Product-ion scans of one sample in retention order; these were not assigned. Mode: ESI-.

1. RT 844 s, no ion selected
752.800=999
851.300=952
788.000=755
755.900=744
753.800=735
833.500=572
870.700=572
816.800=571
899.500=571
916.100=570
798.500=570
821.500=570
843.800=570
800.800=569
837.400=569
883.400=569
912.300=569
771.300=568
895.500=568
905.800=568

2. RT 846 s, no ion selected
843.800=999
932.500=949
797.100=823
917.400=823
848.800=820
782.900=819
921.200=819
859.200=819
941.800=819
786.800=818
909.300=818
865.700=817
875.200=817
931.600=817
758.100=816
824.800=816
852.900=816
888.600=816
925.200=816
940.400=816

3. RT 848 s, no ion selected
829.500=999
919.700=967
797.500=912
822.800=828
891.300=828
812.500=827
865.000=826
875.300=826
750.500=824
884.900=824
946.900=824
847.600=823
904.100=823
905.600=823
833.200=822
792.600=821
800.500=821
813.200=821
895.200=821
947.600=821

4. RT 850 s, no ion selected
909.200=999
828.700=995
848.600=995
755.600=993
859.000=993
782.700=993
776.300=992
901.100=992
933.600=992
844.700=991
828.000=990
890.000=990
906.800=990
896.500=989
765.900=988
807.300=988
883.700=988
756.300=988
817.600=988
927.300=988

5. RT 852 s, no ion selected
798.100=999
931.600=899
923.400=845
819.800=832
870.400=832
808.600=829
901.600=829
909.500=828
853.700=828
905.400=827
936.400=827
758.500=826
790.300=826
800.500=826
817.200=825
932.400=825
810.800=824
754.500=823
849.700=823
891.300=823

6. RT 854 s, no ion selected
891.700=999
764.600=905
903.100=831
842.900=698
758.200=697
935.600=695
906.300=694
917.200=694
925.400=693
929.200=693
766.200=692
832.600=692
813.500=691
927.600=691
906.900=691
875.300=690
943.400=690
949.700=690
805.000=690
895.900=690

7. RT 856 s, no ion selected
876.100=999
919.700=874
830.000=872
797.600=765
853.300=701
850.800=681
857.700=652
756.500=652
816.700=651
806.400=648
870.500=647
750.200=646
827.000=646
860.200=646
905.200=646
911.500=646
783.400=645
924.200=645
773.200=645
808.700=645

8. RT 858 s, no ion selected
869.300=999
797.400=887
766.200=711
882.000=711
805.300=709
829.700=708
908.300=708
945.400=708
755.900=707
784.600=707
828.200=707
892.300=707
901.900=707
792.500=707
859.000=707
796.500=706
871.000=706
802.800=706
910.800=706
941.500=706

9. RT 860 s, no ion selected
920.700=999
797.500=992
829.300=949
920.100=869
827.700=793
917.000=792
842.600=750
901.300=715
826.600=712
867.900=709
808.500=708
891.000=708
752.100=708
763.100=708
785.500=708
932.200=708
911.600=707
772.700=706
789.400=706
893.200=706

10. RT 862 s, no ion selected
753.300=999
798.400=602
921.700=587
937.300=511
868.800=501
858.500=500
859.200=500
889.400=500
786.400=500
860.900=500
871.300=500
875.100=500
879.100=500
891.900=500
949.600=500
759.200=500
792.600=500
821.300=500
848.200=500
903.900=500

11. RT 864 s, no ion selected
798.300=999
753.900=851
794.700=826
919.300=824
947.100=813
840.700=623
836.700=623
768.400=619
795.300=619
814.500=619
853.600=619
882.100=619
764.300=619
893.200=619
929.600=619
946.300=619
867.700=618
813.800=618
843.200=618
855.900=618

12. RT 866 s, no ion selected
820.900=999
753.400=902
798.900=896
792.700=815
790.000=811
810.700=799
852.800=798
800.400=797
817.100=797
872.800=797
945.100=796
883.100=795
935.400=795
779.800=794
849.000=793
845.800=793
893.400=793
774.100=792
862.400=792
918.100=792

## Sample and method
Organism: Homo sapiens
Study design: Human mammary epithelial stem-like cells were transfected to overexpress G6PD in the cytosol or on the peroxisomal membrane. Lipidomic profiles were compared to test whether peroxisomal membrane G6PD supports ether lipid synthesis.
Method: P241-P369 scan
Material: mammary epithelial stem-like cells
Strain: hMEC FL2
Data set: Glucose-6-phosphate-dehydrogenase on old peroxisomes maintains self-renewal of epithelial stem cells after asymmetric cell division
